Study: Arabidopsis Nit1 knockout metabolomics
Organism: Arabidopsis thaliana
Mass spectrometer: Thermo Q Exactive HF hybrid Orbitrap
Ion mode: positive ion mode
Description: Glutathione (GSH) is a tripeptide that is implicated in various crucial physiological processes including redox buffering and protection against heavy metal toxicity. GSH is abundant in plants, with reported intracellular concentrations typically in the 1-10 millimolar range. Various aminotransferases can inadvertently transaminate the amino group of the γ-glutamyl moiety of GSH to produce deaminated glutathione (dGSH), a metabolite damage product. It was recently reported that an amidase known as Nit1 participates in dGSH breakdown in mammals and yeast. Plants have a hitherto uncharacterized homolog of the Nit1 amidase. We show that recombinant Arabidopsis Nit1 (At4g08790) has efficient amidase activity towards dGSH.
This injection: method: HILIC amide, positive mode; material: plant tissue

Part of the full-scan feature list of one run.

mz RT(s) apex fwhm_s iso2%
224.0919 288 7.6e5 4 -
385.1353 288 6.6e5 4 -
267.0979 288 2.9e6 4 -
137.0459 288 8.0e5 4 -
323.2585 288 6.1e5 4 -
269.1014 288 5.9e5 4 -
417.1330 289 4.4e6 6 -
138.1279 289 3.3e6 4 -
218.1034 289 2.8e6 4 10
136.0619 289 2.3e6 4 -
478.1239 289 2.3e6 4 12
155.0704 289 2.3e6 6 -
418.1352 289 2.2e6 8 -
400.1065 289 1.7e6 6 -
436.1228 289 1.5e6 6 -
84.0445 289 1.4e6 15 -
92.0370 289 1.2e6 2 -
342.2280 289 1.2e6 3 -
103.0577 289 8.1e5 3 -
170.1000 289 7.2e5 4 -
420.1490 289 7.0e5 6 -
176.0708 289 6.1e5 5 -
67.0245 289 5.9e5 4 -
372.2020 289 3.3e6 5 4
343.2959 289 1.8e6 3 -
300.1657 289 1.4e6 5 -
95.0492 289 6.3e5 6 -
118.0652 290 2.2e6 5 -
210.0764 290 7.0e5 5 -
105.1105 290 2.4e6 4 -
113.1635 290 1.5e6 8 -
214.1021 290 6.7e5 5 -
350.1449 291 5.7e5 7 -
146.0603 292 1.9e6 4 -
192.0656 292 1.9e6 8 -
373.0900 292 1.5e6 3 -
86.0965 292 1.3e6 6 -
410.1586 292 7.8e5 3 -
613.4836 292 6.5e5 2 -
357.1159 292 6.3e5 3 -
404.1919 292 5.0e6 3 4
370.0959 292 2.4e6 9 5
92.0370 292 1.0e6 2 -
208.0429 292 8.0e5 8 -
284.1706 292 7.5e5 5 -
439.0642 292 7.3e5 3 -
425.1212 293 3.5e6 3 6
291.0293 293 2.9e6 4 14
409.1474 293 1.1e6 3 -
267.1442 293 7.7e5 5 -
354.1763 294 6.7e5 5 -
305.1000 295 1.4e6 5 -
289.1260 295 9.1e5 4 -
375.1058 295 5.7e5 5 -
158.0271 295 4.6e6 7 -
163.1329 295 2.2e6 4 -
676.4553 296 8.7e5 3 -
575.1741 296 6.7e5 5 -
392.0754 296 4.7e6 7 8
376.1004 296 1.9e6 4 -
130.1591 296 1.7e6 34 -
720.5545 296 1.6e6 8 14
591.1480 296 1.5e6 5 -
343.2959 296 1.1e6 2 -
481.1111 296 1.0e6 4 -
460.1817 296 9.2e5 5 -
319.1365 296 6.4e5 6 -
137.0599 296 6.1e5 4 -
371.1453 297 3.1e6 8 4
105.1107 297 1.9e6 2 -
674.4399 297 9.7e5 3 -
130.0652 297 1.5e6 2 -
100.1122 298 1.1e6 3 -
214.0802 298 6.9e5 12 -
558.1908 298 6.3e5 3 -
433.1132 299 4.6e6 5 -
505.1822 299 1.3e6 3 -
526.1115 299 7.2e5 3 -
528.1803 299 4.8e6 3 -
470.1450 299 2.4e6 3 -
259.1233 299 1.1e6 2 -
153.1275 300 1.8e6 4 -
84.0445 300 1.5e6 42 -
176.1105 300 1.2e6 3 -
92.0370 300 1.2e6 3 -
287.0553 300 9.4e5 6 -
459.1629 300 9.2e5 2 -
676.4549 300 7.9e5 2 -
289.1337 300 7.6e5 2 -
517.1584 300 5.5e5 3 -
160.0758 300 4.2e6 3 -
500.1551 300 5.9e5 3 -
88.0758 301 4.1e6 19 -
102.8208 301 5.5e5 3 -
384.1512 301 5.0e6 5 -
177.0660 301 2.5e6 6 -
302.1237 301 1.5e6 6 -
86.0965 301 1.0e6 4 -
108.1321 301 9.5e5 5 -
436.1227 301 9.2e5 6 -
439.2370 301 6.2e5 3 -
339.1190 301 6.0e5 6 -
481.1348 301 6.0e5 4 -
138.1278 302 3.5e6 3 -
218.1033 302 3.1e6 3 8
478.1238 302 2.5e6 3 17
570.2186 302 2.5e6 6 -
314.1811 302 1.7e6 5 -
170.1000 302 8.4e5 3 -
416.4327 302 7.3e5 4 -
282.1549 302 6.0e5 4 -
103.8158 302 5.8e5 4 -
420.1487 302 5.7e5 5 -
495.1501 302 8.6e5 3 -
214.0777 302 8.4e5 76 -
141.0005 303 2.0e6 33 -
129.1024 303 7.8e5 6 -
124.0870 303 1.1e6 40 -
104.1123 303 1.7e6 6 -
373.1285 304 5.0e6 3 -
399.2162 304 2.1e6 5 -
355.1180 304 1.8e6 3 -
104.1115 304 1.2e6 6 -
459.1630 304 1.1e6 5 -
591.1481 304 8.0e5 2 -
571.2218 304 7.6e5 6 -
219.0654 304 6.8e5 3 -
474.2337 304 6.2e5 6 -
137.0599 304 5.8e5 3 -
318.3007 304 5.8e5 3 -
142.0976 304 2.3e6 6 8
393.1348 304 1.6e6 4 8
112.0758 305 2.6e6 2 -
118.0652 305 2.4e6 11 -
600.2291 305 6.0e5 5 -
163.1330 306 2.3e6 70 -
377.1607 306 9.6e5 5 -
400.2367 306 1.3e6 5 -
175.1153 306 1.1e6 5 -
104.1133 306 6.4e5 8 -
364.1718 307 4.7e6 4 2
466.2188 307 3.5e6 4 5
438.2337 307 3.0e6 9 -
140.0707 307 2.0e6 4 -
111.0918 307 1.3e6 56 -
443.1891 307 7.3e5 4 -
449.1923 307 7.2e5 3 -
661.2432 307 5.9e5 3 -
112.0758 307 4.6e6 5 -
433.1133 307 4.4e6 3 4
116.0707 307 2.5e6 6 -
516.1802 307 1.7e6 4 -
287.0552 307 1.1e6 3 -
64.3508 307 5.6e5 3 -
70.0653 308 2.6e6 6 -
176.1106 308 2.3e6 4 4
214.1020 308 6.7e5 20 -
196.0463 309 4.0e6 4 10
270.1549 309 1.6e6 4 -
458.2391 309 1.4e6 4 -
422.1074 309 8.6e5 3 -
500.1554 309 8.6e5 3 -
204.0877 310 1.5e6 3 -
481.1349 310 1.4e6 3 14
464.1083 310 1.1e6 3 -
124.1122 310 2.2e6 3 -
116.0707 310 1.4e6 14 -
117.0573 311 9.6e5 2 -
249.1159 311 5.7e5 3 -
302.1237 311 1.4e6 11 -
314.1812 311 8.8e5 11 -
97.0762 311 6.2e5 49 -
293.1169 312 2.6e6 3 5
542.2601 312 7.3e5 3 -
259.1234 312 6.2e5 3 -
527.3333 312 6.0e5 4 -
437.0784 313 1.2e6 9 12
211.0604 313 1.1e6 4 -
83.0605 313 9.8e5 35 -
326.1237 313 9.8e5 4 -
191.1431 313 7.3e5 3 -
341.1347 313 6.7e5 5 -
421.1047 313 6.1e5 9 -
209.1540 313 5.8e5 5 -
88.0758 313 3.8e6 6 -
457.2071 313 8.4e5 5 -
73.0649 313 8.3e5 22 -
402.2488 313 6.7e5 4 -
272.1131 313 6.4e5 4 -
525.3638 313 5.5e5 7 -
506.1662 315 3.5e6 4 -
343.0995 315 2.3e6 4 10
388.1607 315 7.5e5 5 -
291.0842 315 6.3e5 3 -
324.1081 315 6.3e5 5 -
275.1105 315 7.8e5 3 -
298.1863 315 7.1e5 5 -
213.0366 315 7.0e5 4 -
97.0285 315 6.5e5 4 -
73.0649 316 1.7e6 4 -
505.1820 316 1.6e6 4 -
145.0497 316 1.1e6 5 -
85.0285 316 1.0e6 4 -
127.0390 316 5.8e5 4 -
289.1339 316 5.6e5 7 -
153.1275 316 3.1e6 4 -
117.0574 316 2.8e6 2 -
470.1449 316 2.3e6 4 6
202.1803 316 1.5e6 4 -
368.2282 316 1.1e6 4 -
166.0725 316 6.6e5 5 -
528.1801 316 6.6e5 4 -
205.0432 317 3.9e6 3 4
479.0793 317 3.7e6 3 8
162.0947 317 3.0e6 4 -
513.1327 317 2.2e6 3 10
177.0482 317 2.1e6 3 -
381.1119 317 1.3e6 3 -
189.0482 317 9.4e5 3 -
99.7784 317 8.4e5 3 -
219.0589 317 7.2e5 3 -
145.0525 317 6.5e5 3 -
132.0445 317 5.6e5 3 -
448.1817 317 3.9e6 5 5
558.1909 317 2.5e6 3 -
319.1445 317 1.8e6 3 -
458.2389 317 1.8e6 4 -
147.0553 317 1.3e6 3 -
508.1540 317 5.9e5 3 -
259.1233 317 7.4e5 3 -
520.3406 318 3.9e6 2 -
269.1021 318 2.7e6 5 -
124.0871 318 1.0e6 15 -
421.1313 318 9.2e5 2 -
195.0654 318 5.7e5 6 -
102.1279 319 4.1e6 11 -
324.1478 319 3.7e6 2 5
507.2723 319 1.9e6 3 -
489.2616 319 1.0e6 3 -
428.1601 319 5.9e5 4 -
208.0827 320 4.1e6 3 9
370.1356 320 3.4e6 3 8
190.0720 320 6.0e5 3 -
66.1156 320 1.4e6 4 -
254.0848 321 1.4e6 3 4
68.1296 321 1.4e6 4 -
416.1378 321 1.3e6 3 -
132.0478 321 1.1e6 3 -
538.1651 321 8.1e5 3 -
346.1500 321 4.5e6 4 2
84.1261 321 8.5e5 4 -
520.3405 322 2.1e6 3 -
88.0506 322 1.9e6 3 -
464.2131 322 8.0e5 6 -
214.0802 322 6.9e5 15 -
367.0793 322 1.2e6 4 -
485.1424 322 9.7e5 2 -
146.0635 323 5.5e6 3 -
496.3402 323 3.4e6 2 5
518.3246 324 2.1e6 2 -
507.2723 324 1.2e6 2 -
127.0728 324 1.0e6 3 -
548.3118 324 7.9e5 2 -
489.2614 324 6.4e5 2 -
101.0598 324 5.5e5 4 -
303.1054 324 3.0e6 3 -
319.0793 324 2.0e6 3 8
298.1500 324 1.7e6 4 -
92.0370 324 1.2e6 4 -
83.0605 324 9.1e5 21 -
134.0812 324 1.7e6 2 -
99.0554 324 1.6e6 3 -
382.2075 324 7.8e5 4 -
81.0448 324 6.8e5 3 -
310.1474 325 3.6e6 4 4
133.0721 325 6.3e5 3 -
220.1082 326 1.1e6 4 -
528.1804 326 7.9e5 3 -
366.1275 326 7.5e5 3 -
90.0914 326 1.0e6 1 -
191.0486 327 1.8e6 5 -
147.0753 327 1.4e6 49 -
366.1775 327 1.4e6 4 -
91.0543 327 8.9e5 1 -
305.1169 327 8.6e5 4 -
275.1104 327 5.6e5 5 -
102.1278 327 3.2e6 7 -
807.3453 327 1.1e6 5 13
234.1239 328 8.4e5 4 -
93.0700 328 5.7e5 3 -
390.2126 328 5.6e5 2 -
118.0322 328 2.8e6 3 -
402.1220 328 2.8e6 3 -
118.0652 328 2.6e6 31 47
240.0690 328 2.5e6 3 3
341.1633 328 1.9e6 4 -
357.1042 328 1.5e6 4 -
179.1101 328 4.5e6 3 5
127.1230 328 2.8e6 2 -
270.1549 328 2.5e6 4 -
703.1488 328 2.5e6 4 11
719.1227 328 2.2e6 5 16
253.1283 328 1.9e6 4 -
376.1607 328 6.9e5 5 -
279.1198 329 1.6e6 5 -
531.1285 329 1.3e6 5 -
126.0663 329 1.3e6 2 -
552.2081 329 1.2e6 2 -
556.2395 329 1.0e6 5 -
397.1648 329 8.6e5 6 -
72.0809 329 6.1e5 4 -
414.1617 329 5.7e5 5 -
460.1453 329 5.6e5 3 -
399.1401 329 4.8e6 9 -
387.1482 329 1.6e6 16 -
458.2391 329 7.8e5 3 -
104.1071 330 2.6e6 12 -
307.1767 330 2.1e6 5 -
175.0391 330 2.4e6 7 -
147.0441 330 1.9e6 11 -
130.0652 330 1.8e6 5 -
91.0543 330 1.7e6 6 -
119.0493 330 1.3e6 6 -
105.0700 330 5.8e5 3 -
176.0564 331 5.2e6 3 10
698.1935 331 4.9e6 6 9
321.1084 331 3.4e6 3 -
96.0809 331 3.1e6 2 -
89.5264 331 2.8e6 7 -
453.1034 331 2.8e6 2 11
340.0790 331 2.2e6 4 -
84.0809 331 1.9e6 4 -
89.5282 331 1.8e6 6 -
225.0759 331 1.0e6 2 -
441.1000 331 8.0e5 3 -
436.0765 331 1.3e6 3 -
90.0915 332 3.7e6 3 -
74.0714 332 2.2e6 1 -
214.1019 332 8.4e5 3 -
229.1072 332 6.7e5 3 -
216.0950 332 6.5e5 34 -
217.0888 332 5.8e5 14 -
148.0791 332 3.7e6 3 -
84.0809 332 3.1e6 1 -
310.1322 332 1.3e6 3 -
395.1311 332 1.1e6 4 -
358.1342 333 1.8e6 6 -
647.2716 333 1.5e6 3 -
400.1441 333 8.2e5 8 -
191.1431 333 5.8e5 5 -
74.0714 333 3.9e6 4 -
102.1278 333 2.8e6 5 -
703.1488 334 4.6e6 5 9
719.1227 334 4.1e6 7 13
385.1245 334 2.7e6 13 -
406.1710 334 1.3e6 3 -
488.1405 334 9.6e5 5 -
427.1005 334 8.7e5 3 -
467.2026 334 6.4e5 4 -
440.1303 334 6.1e5 2 -
130.0500 334 5.3e6 5 -
235.1001 334 9.8e5 3 -
77.0389 336 5.7e5 5 -
130.0976 336 2.2e6 4 8
69.2899 337 8.2e5 4 -
214.0802 337 5.6e5 3 -
130.0500 338 5.3e6 9 -
368.1917 338 3.3e6 3 -
287.1103 338 2.4e6 4 -
303.0843 338 2.3e6 4 5
229.1072 338 1.1e6 4 -
92.0370 338 8.9e5 6 -
145.0496 338 8.0e5 5 -
146.0635 338 5.2e6 6 -
129.1023 338 2.4e6 33 -
389.1212 338 9.1e5 3 -
116.0707 338 9.0e5 30 -
373.1472 338 7.7e5 3 -
577.1688 338 7.4e5 4 9
561.1944 338 7.2e5 3 -
134.1176 339 1.8e6 2 -
556.2394 339 1.1e6 4 -
190.0976 339 1.1e6 4 -
112.0506 339 7.5e5 2 -
466.2933 340 3.7e6 4 4
120.1020 340 1.7e6 3 -
134.1176 340 2.4e6 3 -
268.1039 340 9.1e5 3 -
430.1567 340 6.9e5 3 -
102.1278 341 2.7e6 5 -
223.0940 341 8.7e5 2 -
495.1629 342 9.1e5 2 -
511.1582 342 6.7e5 3 -
115.0867 342 5.6e5 4 -
102.0915 342 5.5e5 12 -
141.0005 342 2.0e6 44 -
214.1019 342 7.3e5 12 -
388.1612 342 6.6e5 3 -
216.0856 343 5.2e6 24 -
74.0601 343 4.1e6 1 -
